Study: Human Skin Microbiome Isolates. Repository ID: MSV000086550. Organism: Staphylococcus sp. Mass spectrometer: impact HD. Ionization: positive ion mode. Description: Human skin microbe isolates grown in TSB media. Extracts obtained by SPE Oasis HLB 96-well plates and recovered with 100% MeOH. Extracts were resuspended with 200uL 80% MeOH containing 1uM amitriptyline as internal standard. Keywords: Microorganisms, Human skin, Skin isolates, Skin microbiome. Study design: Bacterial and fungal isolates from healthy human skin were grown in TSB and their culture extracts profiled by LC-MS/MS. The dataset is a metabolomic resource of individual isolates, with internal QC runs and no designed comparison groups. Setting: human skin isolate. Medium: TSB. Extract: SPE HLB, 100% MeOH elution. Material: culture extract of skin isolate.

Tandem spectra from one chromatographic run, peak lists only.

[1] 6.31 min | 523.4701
mass/charge:
69.0374,71.0525,81.0377,83.0545,85.0705,95.0561,97.0717,109.0731,111.0896,123.0906,137.1089,171.0436,207.1935,225.2057,523.4704
Height:
10,11,11,10,11,28,7,20,9,8,9,5,5,6,100

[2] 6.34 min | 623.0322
mass/charge:
269.9245,287.9352,289.9311,329.9481,331.9451,333.9425,351.9511,353.9468,373.9570,393.9634,395.9589,413.9711,415.9662,455.9837,457.9798,475.9898,477.9867,540.0043,541.0053,558.0153,621.2277,623.0321
Height:
5,4,8,5,13,4,7,4,6,23,4,15,14,19,6,22,37,100,11,34,7,95

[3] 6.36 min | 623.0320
mass/charge:
269.9246,289.9325,291.9281,329.9500,331.9445,333.9386,351.9515,352.9359,373.9575,393.9627,395.9594,413.9705,415.9663,455.9836,457.9798,475.9894,477.9860,478.9807,540.0040,541.0068,558.0157,623.0314
Height:
5,7,5,5,12,5,9,4,5,22,4,15,15,21,6,26,39,4,100,9,34,98

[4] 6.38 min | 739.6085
mass/charge:
198.9569,216.9724,287.1867,372.3197,381.2896,382.2934,383.2918,385.2264,475.2381,497.2199,565.5278,736.5004
Height:
23,4,2,2,100,29,2,4,2,3,3,2

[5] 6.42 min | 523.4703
mass/charge:
71.0528,81.0386,83.0545,85.0715,91.0241,95.0560,109.0740,111.0887,123.0167,123.0928,137.1115,207.1915,523.4687
Height:
12,23,19,11,5,37,35,7,6,15,11,7,100

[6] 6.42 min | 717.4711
mass/charge:
176.9711,194.9841,195.9881,475.2388,523.4694,524.4745,545.4521
Height:
2,100,3,3,16,6,3

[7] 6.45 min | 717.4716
mass/charge:
176.9715,194.9845,195.9874,523.4672,524.4721,545.4534
Height:
2,100,3,17,6,4

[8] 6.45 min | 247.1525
mass/charge:
83.0279,107.0351,120.0553,124.0614,125.0653,148.0649,154.0549,165.0926,189.0973
Height:
5,3,12,100,3,19,6,9,3

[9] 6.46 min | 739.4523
mass/charge:
111.0922,121.0773,176.9740,194.9813,198.9559,216.9683,287.1831,299.2421,381.2869,398.3358,423.1895,475.2440,497.2218,564.4991,565.5134,643.9993,739.4523
Height:
2,2,3,4,63,9,5,2,4,2,3,6,9,2,5,4,100

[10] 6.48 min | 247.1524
mass/charge:
83.0288,107.0327,120.0546,124.0612,125.0630,148.0640,154.0514,165.0912
Height:
8,5,8,100,7,20,7,11

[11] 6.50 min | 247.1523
mass/charge:
83.0297,98.0326,107.0321,120.0557,124.0615,125.0621,148.0632,154.0508,165.0907
Height:
10,3,12,8,100,8,44,6,9

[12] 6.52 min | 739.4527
mass/charge:
176.9726,194.9849,198.9568,199.9608,216.9676,287.0848,287.1834,299.2426,437.1886,475.2410,476.2445,497.2227,498.2246,523.4778,565.5156,566.5297,644.0100,739.4542
Height:
3,5,89,6,7,3,7,3,3,8,3,9,4,4,5,4,7,100

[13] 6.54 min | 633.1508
mass/charge:
171.0439,194.9797,224.0469,225.0293,283.0356,284.9991,299.0508,301.0474,355.0603,356.0649,357.0607,361.0126,631.4328,631.4741,633.1493
Height:
2,2,2,2,2,2,2,2,4,3,8,2,1,2,100

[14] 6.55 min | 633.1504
mass/charge:
123.0176,149.0210,167.0348,223.0495,224.0482,225.0433,227.0227,282.0417,283.0495,284.9986,285.9966,286.9949,299.0527,300.0472,301.0479,341.0106,355.0598,356.0623,357.0592,358.0564,361.0169,373.0947,631.4852,633.1497
Height:
1,1,2,2,2,2,2,1,1,2,3,1,3,2,2,1,2,3,4,1,2,1,1,100

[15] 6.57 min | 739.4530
mass/charge:
194.9837,198.9562,216.9681,287.1829,423.1841,475.2445,476.2425,497.2242,565.5199,644.0148,721.4380,736.5009,739.4527
Height:
9,66,8,5,5,9,3,9,4,4,4,4,100

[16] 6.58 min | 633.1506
mass/charge:
223.0480,224.0476,225.0409,226.0257,227.0226,283.0296,284.9987,285.9948,286.9926,299.0505,300.0482,301.0518,302.0471,343.0141,355.0641,356.0619,357.0604,358.0591,359.0250,360.0210,361.0205,373.0963,375.0822,629.4709,630.4243,631.4108,633.1504
Height:
4,1,2,1,1,1,2,2,2,2,1,2,1,1,3,5,6,2,1,2,1,1,1,1,1,1,100

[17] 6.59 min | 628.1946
mass/charge:
73.0148,149.0237,167.0349,207.0141,223.0475,224.0499,225.0280,266.9892,281.0409,283.2527,284.9985,285.9977,299.0504,300.0518,303.0103,341.0051,355.0623,356.0594,357.0604,358.0609,359.0197,360.0226,361.0187,371.0931,372.0926,373.0777,429.0825,625.0338
Height:
15,8,8,7,61,11,32,8,19,8,45,12,57,17,12,9,100,35,16,7,38,12,7,22,8,6,8,14

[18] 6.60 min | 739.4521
mass/charge:
123.0916,194.9852,198.9556,216.9673,287.1821,423.1824,475.2427,476.2412,497.2205,498.2273,551.5074,565.5159,599.5086,665.4142,737.4520,739.4510
Height:
3,12,74,11,5,3,9,4,9,9,6,5,3,4,3,100

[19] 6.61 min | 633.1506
mass/charge:
73.0151,194.9825,223.0453,224.0486,225.0308,226.0293,285.0007,286.9921,299.0504,300.0558,301.0481,355.0575,356.0550,357.0605,358.0606,361.0193,631.5008,633.1496
Height:
3,2,6,2,3,3,3,4,6,2,6,4,4,8,3,3,3,100

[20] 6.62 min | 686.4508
mass/charge:
120.9401,133.0608,166.0701,177.0963,194.9845,210.0965,230.0975,297.0807,312.0957,312.2839,495.4366,511.4614,683.6377,686.4511
Height:
3,4,3,3,16,3,5,2,3,3,3,5,5,100

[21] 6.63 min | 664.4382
mass/charge:
111.0903,115.0594,116.0435,136.0378,144.0534,166.0659,211.1875,242.8370,283.2503,311.2822,351.2900,352.2804,369.3032,421.2343,495.2625,495.4410,523.4756,524.4706,551.3310,607.3927,661.3690,661.4703,664.4376
Height:
2,12,2,2,2,3,3,2,9,7,6,2,7,2,3,4,13,5,6,2,2,3,100

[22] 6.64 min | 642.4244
mass/charge:
105.0054,133.0644,166.0680,177.0939,255.2173,270.0852,271.0616,283.1689,283.2525,284.2545,311.2787,341.2894,365.1892,391.2955,421.2286,523.4731,524.4764,545.4632,640.5890,642.4236
Height:
2,1,2,3,3,1,2,1,5,3,1,1,1,1,1,3,1,2,4,100

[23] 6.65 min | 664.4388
mass/charge:
115.0596,116.0422,133.0651,159.0545,237.2094,283.2552,284.2498,311.2827,351.2888,352.2858,369.3010,393.2875,409.2733,440.2469,495.2633,495.4366,496.4444,523.4708,524.4769,662.4703,664.4378
Height:
14,2,5,4,3,5,3,9,10,5,10,3,3,2,3,9,4,23,11,4,100

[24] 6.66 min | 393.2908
mass/charge:
148.9987,391.2764,393.2903
Height:
13,14,100

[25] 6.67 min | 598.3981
mass/charge:
123.0182,133.0615,144.0537,166.0717,188.0816,221.0674,255.2157,283.2499,421.2332,595.3067,595.3856,596.5975,598.3969
Height:
1,2,2,1,1,1,1,1,1,1,1,2,100

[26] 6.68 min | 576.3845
mass/charge:
133.0604,166.0677,177.0927,271.1009,337.0785,377.2081,421.2333,573.4058,574.4468,574.4965,576.3831
Height:
1,2,1,1,1,1,1,1,1,1,100

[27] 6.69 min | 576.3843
mass/charge:
573.3951,574.5255,576.3825
Height:
1,1,100

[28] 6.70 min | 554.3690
mass/charge:
89.0305,133.0601,144.0538,166.0692,177.0903,229.1405,299.0548,326.1981,355.0662,377.1943,524.2501,524.7468,551.2844,551.3912,551.5000,551.6318,551.9917,552.2773,552.3560,552.5074,552.6054,552.7814,554.3689
Height:
1,3,1,3,1,1,1,1,1,1,1,1,1,2,3,5,1,4,1,3,2,3,100

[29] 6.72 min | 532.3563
mass/charge:
89.0291,133.0605,144.0528,177.0904,237.0985,283.2535,361.1870,473.3188,481.2603,495.2955,530.3372,532.3556
Height:
1,2,2,1,1,1,1,1,1,5,2,100

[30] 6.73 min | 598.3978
mass/charge:
89.0293,124.0601,149.0356,166.0704,177.0886,195.0494,220.0423,240.0724,271.1372,595.3320,596.3754,596.5986,598.3975
Height:
2,2,1,2,2,1,3,4,1,3,2,7,100

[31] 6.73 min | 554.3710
mass/charge:
87.0118,133.0578,166.0700,177.0914,188.0911,211.0639,223.0433,283.2445,326.2007,377.2112,543.7747,544.2796,550.6295,551.3152,551.5079,551.6326,552.2828,552.3670,552.5021,552.5657,552.6023,552.7786,554.3690
Height:
1,1,1,2,2,1,1,2,2,2,2,2,1,2,5,6,13,2,2,1,3,13,100

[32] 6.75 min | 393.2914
mass/charge:
149.0014,150.0011,184.8697,391.1928,391.2751,393.2970
Height:
100,8,6,9,22,17

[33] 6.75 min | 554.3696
mass/charge:
144.0532,166.0706,171.0440,211.1277,229.1392,326.1971,361.1859,495.3038,543.7745,544.2676,551.2820,551.3634,551.3992,551.5054,551.6276,552.2797,552.3705,552.5050,552.6061,552.7803,554.3685
Height:
2,2,1,2,1,2,1,1,1,1,2,1,1,5,6,17,2,4,3,9,100

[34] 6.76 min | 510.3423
mass/charge:
109.0731,171.0415,256.2515,271.2137,283.2517,311.2825,507.3462,510.3419
Height:
3,16,10,2,9,3,3,100

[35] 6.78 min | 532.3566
mass/charge:
361.1870,417.2499,473.3219,495.2950,496.2993,532.3543
Height:
4,8,3,16,2,100

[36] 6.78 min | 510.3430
mass/charge:
89.0288,123.0911,171.0406,228.2118,256.2498,283.2492,285.2359,311.2853,507.2521,510.3434
Height:
2,2,15,2,11,7,3,2,2,100

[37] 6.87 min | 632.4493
mass/charge:
184.8683,240.0677,346.1986,356.0647,361.2127,392.1945,508.3979,520.3234,521.3212,522.3387,523.3389,629.3749,632.4498
Height:
2,2,2,2,2,2,2,14,3,5,2,2,100

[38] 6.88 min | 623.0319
mass/charge:
125.9666,269.9236,287.9369,289.9327,290.9167,291.9273,311.9367,329.9496,331.9447,333.9400,351.9514,353.9461,373.9562,393.9635,395.9613,413.9712,415.9662,455.9825,457.9777,475.9904,477.9846,478.9792,540.0042,541.0052,558.0153,623.0316
Height:
5,5,4,8,5,4,4,5,14,4,10,6,4,26,4,17,14,20,8,24,41,5,100,10,35,93

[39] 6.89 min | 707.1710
mass/charge:
137.1078,194.9855,223.0482,225.0460,282.0396,299.0511,299.2412,300.0505,301.0497,341.0101,355.0607,356.0586,357.0610,358.0621,359.0222,360.0256,361.0202,373.0932,509.4536,510.4604,523.4647,537.4872,538.4910,551.3245,646.4625,704.4571,705.4516,707.1692
Height:
1,9,3,3,2,3,1,2,5,1,6,4,7,1,2,3,3,2,1,3,2,17,5,1,3,3,1,100

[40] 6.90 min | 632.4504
mass/charge:
356.0576,408.1960,520.3239,521.3230,522.3369,523.3443,630.5828,632.4497
Height:
2,2,14,4,7,3,2,100

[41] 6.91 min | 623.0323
mass/charge:
206.0640,252.0723,269.9243,289.9323,290.9159,329.9489,331.9438,333.9394,351.9529,353.9464,373.9579,393.9645,395.9584,413.9710,415.9661,455.9827,457.9793,475.9897,477.9855,540.0034,541.0068,558.0142,623.0311
Height:
4,9,5,8,5,5,13,4,9,5,5,23,4,16,16,21,8,23,40,100,9,35,99

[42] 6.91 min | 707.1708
mass/charge:
194.9846,223.0480,224.0488,225.0379,284.9964,285.9994,286.9974,299.0499,300.0507,301.0490,341.0085,355.0595,356.0620,357.0577,358.0602,359.0203,360.0226,361.0186,373.0897,431.0843,510.4557,537.4852,538.4929,551.3264,646.4603,647.4724,705.4893,707.1715
Height:
6,3,3,2,2,2,2,4,2,3,1,5,5,6,2,3,2,3,2,2,1,13,5,1,2,2,1,100

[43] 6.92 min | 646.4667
mass/charge:
120.9397,194.9849,404.2031,453.3911,517.3197,523.4690,534.3401,535.3425,536.3514,643.4274,646.4665
Height:
1,1,1,1,1,2,8,3,1,1,100

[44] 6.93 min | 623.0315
mass/charge:
206.0640,224.0758,252.0724,289.9314,291.9261,331.9442,351.9511,353.9476,393.9651,395.9600,413.9707,415.9667,455.9833,457.9807,475.9889,477.9855,540.0043,541.0057,558.0153,623.0311
Height:
5,5,15,5,5,11,9,5,21,5,12,13,19,7,21,39,100,9,32,98

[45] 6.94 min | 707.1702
mass/charge:
95.0554,123.0912,194.9843,223.0492,284.9975,299.0507,299.2473,300.0515,301.0477,355.0641,356.0616,357.0585,358.0598,359.0187,361.0190,372.0908,373.0914,431.0757,495.2683,523.4777,537.4882,538.4836,539.4866,607.3936,646.4695,647.4672,648.4806,707.1696
Height:
4,2,10,3,2,4,2,3,3,5,3,8,2,4,4,2,2,2,3,2,20,5,2,2,6,2,2,100

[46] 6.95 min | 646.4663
mass/charge:
194.9851,391.2754,404.1950,422.2097,423.2093,524.4685,534.3393,535.3369,536.3546,644.4584,646.4653
Height:
1,1,1,1,1,1,8,3,1,1,100

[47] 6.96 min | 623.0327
mass/charge:
125.9666,178.0666,206.0642,224.0755,252.0723,287.9356,289.9322,290.9145,311.9363,329.9485,331.9450,351.9519,352.9365,353.9482,393.9649,395.9606,413.9717,415.9675,455.9842,457.9794,475.9899,477.9860,478.9791,540.0038,541.0051,558.0149,623.0323
Height:
4,4,6,7,16,5,7,4,4,4,13,8,4,5,25,5,16,13,20,7,26,39,5,100,10,34,95

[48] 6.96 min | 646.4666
mass/charge:
194.9864,391.2758,422.2103,517.3160,523.4698,534.3375,535.3434,536.3481,644.0142,646.4665
Height:
1,1,1,1,1,9,3,1,1,100

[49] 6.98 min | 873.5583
mass/charge:
194.9864,198.9549,299.2493,510.4605,617.3069,631.3311,632.3367,645.3392,646.4714,647.4675,659.3703,739.4495,753.4767,873.5606
Height:
1,1,1,1,3,3,1,3,2,1,1,2,1,100

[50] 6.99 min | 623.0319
mass/charge:
125.9668,206.0641,224.0755,252.0729,269.9245,287.9385,289.9312,290.9144,291.9268,329.9485,331.9442,333.9408,351.9514,353.9462,373.9569,393.9640,395.9593,413.9704,415.9669,455.9833,457.9793,475.9907,477.9855,478.9847,540.0049,541.0073,558.0149,623.0317
Height:
4,8,6,15,4,5,7,4,4,4,12,5,9,5,5,26,5,16,15,23,8,23,40,5,100,10,35,99

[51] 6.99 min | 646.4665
mass/charge:
194.9849,404.2004,422.2141,453.3843,507.4440,517.3142,523.4649,524.4839,534.3383,535.3441,536.3546,545.4491,646.4655
Height:
1,1,1,1,1,2,1,1,8,2,1,1,100
